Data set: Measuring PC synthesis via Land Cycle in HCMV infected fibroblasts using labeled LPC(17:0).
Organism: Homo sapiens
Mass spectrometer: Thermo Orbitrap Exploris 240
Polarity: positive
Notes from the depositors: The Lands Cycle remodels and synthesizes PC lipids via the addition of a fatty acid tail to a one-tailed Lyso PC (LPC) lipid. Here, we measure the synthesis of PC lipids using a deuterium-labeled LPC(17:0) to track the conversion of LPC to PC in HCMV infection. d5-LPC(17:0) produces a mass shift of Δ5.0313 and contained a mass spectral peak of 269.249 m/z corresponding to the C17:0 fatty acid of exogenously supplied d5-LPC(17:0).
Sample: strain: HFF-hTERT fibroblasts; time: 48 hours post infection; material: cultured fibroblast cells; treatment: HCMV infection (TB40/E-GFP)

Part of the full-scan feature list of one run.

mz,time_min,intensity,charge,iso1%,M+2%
449.2728,13.41,2.9e4,-,-,-
465.3767,13.42,3.9e4,-,-,-
382.3163,13.42,2.9e4,-,-,-
978.9415,13.42,2.8e4,-,-,-
1380.1467,13.43,3.8e4,-,-,-
895.7579,13.43,3.4e4,-,-,-
1377.2002,13.44,3.4e4,-,-,-
748.5420,13.44,2.9e4,-,-,-
331.2484,13.44,2.8e4,-,-,-
1378.1354,13.44,2.7e4,-,-,-
366.3214,13.44,2.4e4,-,-,-
607.4337,13.45,3.0e4,-,-,-
1091.8072,13.46,4.7e4,2,94,-
919.8523,13.46,2.8e4,-,-,-
329.1940,13.46,2.7e4,-,-,-
402.2083,13.47,2.7e4,-,-,-
556.4420,13.47,2.6e4,-,-,-
420.2468,13.47,2.4e4,-,-,-
1018.9740,13.48,3.8e4,1,83,-
570.3699,13.48,3.0e4,-,-,-
480.3954,13.49,3.3e4,-,-,-
430.2589,13.49,3.2e4,-,-,-
647.4585,13.50,3.6e4,-,-,-
685.4359,13.50,3.5e4,-,-,-
838.7860,13.50,3.0e4,-,-,-
445.2694,13.50,2.9e4,-,-,-
341.1748,13.50,2.6e4,-,-,-
541.4470,13.50,2.5e4,-,-,-
741.6799,13.51,3.2e4,-,-,-
564.3707,13.51,2.9e4,-,-,-
449.2727,13.51,2.7e4,-,-,-
496.4208,13.51,2.4e4,-,-,-
438.3788,13.52,3.0e4,-,-,-
280.1624,13.52,2.9e4,-,-,-
853.7266,13.52,2.4e4,-,-,-
772.2737,13.55,3.9e4,-,-,-
288.2895,13.55,2.6e4,-,-,-
291.2532,13.55,2.5e4,-,-,-
763.7291,13.55,2.4e4,-,-,-
549.3612,13.56,2.6e4,-,-,-
536.3373,13.57,3.1e4,-,-,-
940.8322,13.57,3.1e4,-,-,-
966.8499,13.58,4.5e4,1,68,-
965.8502,13.58,3.3e4,-,-,-
707.3563,13.58,3.1e4,-,-,-
1405.2334,13.59,2.5e4,-,-,-
382.3164,13.60,3.5e4,-,-,-
971.8828,13.60,3.4e4,-,-,-
630.5576,13.60,3.1e4,-,-,-
512.3371,13.60,2.8e4,-,-,-
969.8675,13.60,2.6e4,-,-,-
480.3225,13.61,3.0e4,-,-,-
217.1071,13.61,2.6e4,-,-,-
674.6303,13.61,2.4e4,-,-,-
1485.3036,13.62,5.8e4,1,98,-
943.8521,13.62,3.9e4,-,-,-
979.8527,13.62,3.8e4,-,-,-
1406.1640,13.62,3.8e4,-,-,-
364.1601,13.62,3.1e4,-,-,-
992.9562,13.62,2.6e4,-,-,-
645.5765,13.62,2.6e4,-,-,-
613.5150,13.62,2.5e4,-,-,-
472.4360,13.63,4.1e4,-,-,-
420.2189,13.63,3.5e4,-,-,-
305.2686,13.63,2.9e4,-,-,-
769.6745,13.63,2.5e4,-,-,-
512.4156,13.63,2.4e4,-,-,-
1128.8165,13.64,3.2e4,2,188,-
455.1677,13.64,2.5e4,-,-,-
585.4832,13.65,2.9e4,-,-,-
895.7583,13.66,3.4e4,-,-,-
565.4346,13.66,3.3e4,-,-,-
231.0062,13.66,3.0e4,-,-,-
661.6171,13.67,3.3e4,-,-,-
964.9213,13.67,3.2e4,-,-,-
948.8939,13.67,3.2e4,-,-,-
576.5200,13.67,2.7e4,-,-,-
763.7293,13.67,2.5e4,-,-,-
435.2141,13.67,2.4e4,-,-,-
503.1076,13.68,5.4e4,-,-,-
445.1200,13.68,2.8e4,-,-,-
450.2850,13.68,2.7e4,-,-,-
690.5000,13.68,2.7e4,-,-,-
764.6393,13.68,2.7e4,-,-,-
1071.0057,13.69,4.5e4,-,-,-
1407.1692,13.69,3.3e4,-,-,-
331.2484,13.69,2.5e4,-,-,-
474.3212,13.69,2.4e4,-,-,-
1487.3139,13.71,5.4e4,1,79,-
288.2897,13.71,3.1e4,-,-,-
281.0511,13.71,2.5e4,-,-,-
284.1411,13.71,2.4e4,-,-,-
509.4564,13.72,3.7e4,-,-,-
399.3376,13.72,3.1e4,-,-,-
511.3973,13.72,2.5e4,-,-,-
449.2729,13.73,3.4e4,-,-,-
486.2758,13.73,2.7e4,-,-,-
909.8671,13.73,2.6e4,-,-,-
436.2332,13.73,2.6e4,-,-,-
279.2487,13.73,2.4e4,-,-,-
